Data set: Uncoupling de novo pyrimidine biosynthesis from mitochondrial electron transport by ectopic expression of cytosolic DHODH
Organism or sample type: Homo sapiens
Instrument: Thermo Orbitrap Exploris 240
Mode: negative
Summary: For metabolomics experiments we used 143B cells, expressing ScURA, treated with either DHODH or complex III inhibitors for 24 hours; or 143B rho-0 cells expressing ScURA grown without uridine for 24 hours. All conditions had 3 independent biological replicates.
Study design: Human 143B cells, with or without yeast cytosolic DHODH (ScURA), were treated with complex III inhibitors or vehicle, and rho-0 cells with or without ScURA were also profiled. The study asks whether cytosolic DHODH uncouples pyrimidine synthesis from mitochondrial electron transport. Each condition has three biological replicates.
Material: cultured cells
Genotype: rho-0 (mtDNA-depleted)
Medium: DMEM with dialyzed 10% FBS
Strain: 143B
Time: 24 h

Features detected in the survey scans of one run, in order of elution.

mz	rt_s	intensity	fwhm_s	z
269.249	282	1.3e5	6	-
239.140	283	3.7e5	27	-
192.034	283	2.3e5	16	-
60.996	284	3.8e5	13	-
102.020	284	2.0e5	8	-
74.025	284	1.4e5	9	-
121.029	284	1.4e5	8	-
103.999	284	1.3e5	11	-
148.044	285	1.0e6	7	-
60.999	285	7.3e5	4	-
60.986	285	5.8e5	4	-
299.027	285	2.1e5	9	-
271.228	285	1.3e5	9	-
270.216	285	1.1e5	8	-
242.003	287	6.9e5	12	-
60.987	289	6.6e5	4	-
205.160	289	1.4e5	7	-
89.043	291	2.6e5	38	-
166.994	291	1.3e5	17	-
256.094	292	2.2e5	18	-
157.087	292	1.8e5	11	-
339.199	294	1.5e5	14	-
61.000	294	5.3e5	7	-
297.243	294	2.8e5	32	-
84.009	295	2.3e5	50	-
143.108	295	2.2e5	28	-
346.068	296	2.4e5	23	-
269.248	296	1.6e5	10	-
199.134	296	1.4e5	7	-
162.982	297	2.0e5	30	-
369.116	297	2.0e5	8	-
281.160	297	1.7e5	8	-
168.050	297	1.6e5	14	-
129.092	297	1.4e5	20	-
131.071	298	1.5e5	17	-
353.013	299	2.5e5	13	-
368.113	300	1.0e6	22	-
359.021	300	3.5e5	16	-
159.030	300	2.5e5	29	-
548.127	301	4.1e5	17	-
728.143	301	2.3e5	6	-
71.014	301	2.2e5	22	-
316.056	301	1.8e5	13	-
697.069	302	3.1e5	12	-
165.041	302	2.1e5	25	-
185.112	302	1.1e5	6	-
74.025	302	9.5e4	10	-
60.009	303	2.6e5	58	-
61.000	304	4.7e5	7	-
255.002	304	2.1e5	15	-
517.054	305	5.6e5	20	-
338.044	305	4.7e5	19	-
76.970	305	2.2e5	4	-
179.007	306	9.8e5	26	-
143.071	306	2.2e5	26	-
184.961	307	2.5e5	22	-
158.022	307	2.2e5	22	-
226.863	308	4.8e5	47	-
114.020	309	3.2e5	27	-
169.098	309	1.8e5	6	-
383.097	309	2.5e5	14	-
255.237	309	2.1e5	19	-
199.000	309	2.1e5	6	-
311.169	309	1.6e5	11	-
405.078	309	1.5e5	13	-
219.000	314	4.2e5	14	-
102.056	314	2.6e5	11	-
73.030	315	5.4e5	99	-
225.064	315	5.0e5	15	-
330.991	315	2.0e5	12	-
414.170	315	1.9e5	19	-
131.071	315	1.9e5	12	-
378.115	315	1.8e5	7	-
167.058	316	1.3e5	11	-
242.003	317	5.7e5	14	-
61.000	318	5.6e5	4	-
166.994	318	1.6e5	7	-
169.098	319	2.0e5	7	-
60.986	320	5.2e5	8	-
185.155	320	1.8e5	9	-
60.969	320	1.5e5	9	-
325.185	323	2.3e5	11	-
226.864	323	3.7e5	8	-
114.020	323	1.3e5	8	-
74.025	323	1.0e5	5	-
171.066	324	4.6e5	37	-
143.108	324	1.8e5	32	-
168.050	325	1.9e5	21	-
199.000	326	1.9e5	62	-
98.967	326	1.4e5	6	-
174.957	327	1.7e5	15	-
269.248	328	1.9e5	11	-
312.011	329	1.2e5	7	-
60.987	330	6.5e5	12	-
271.228	330	2.4e5	17	-
192.034	330	2.0e5	12	-
131.071	330	1.5e5	20	-
283.078	334	1.7e5	12	-
172.958	334	1.7e5	8	-
235.121	335	2.6e5	24	-
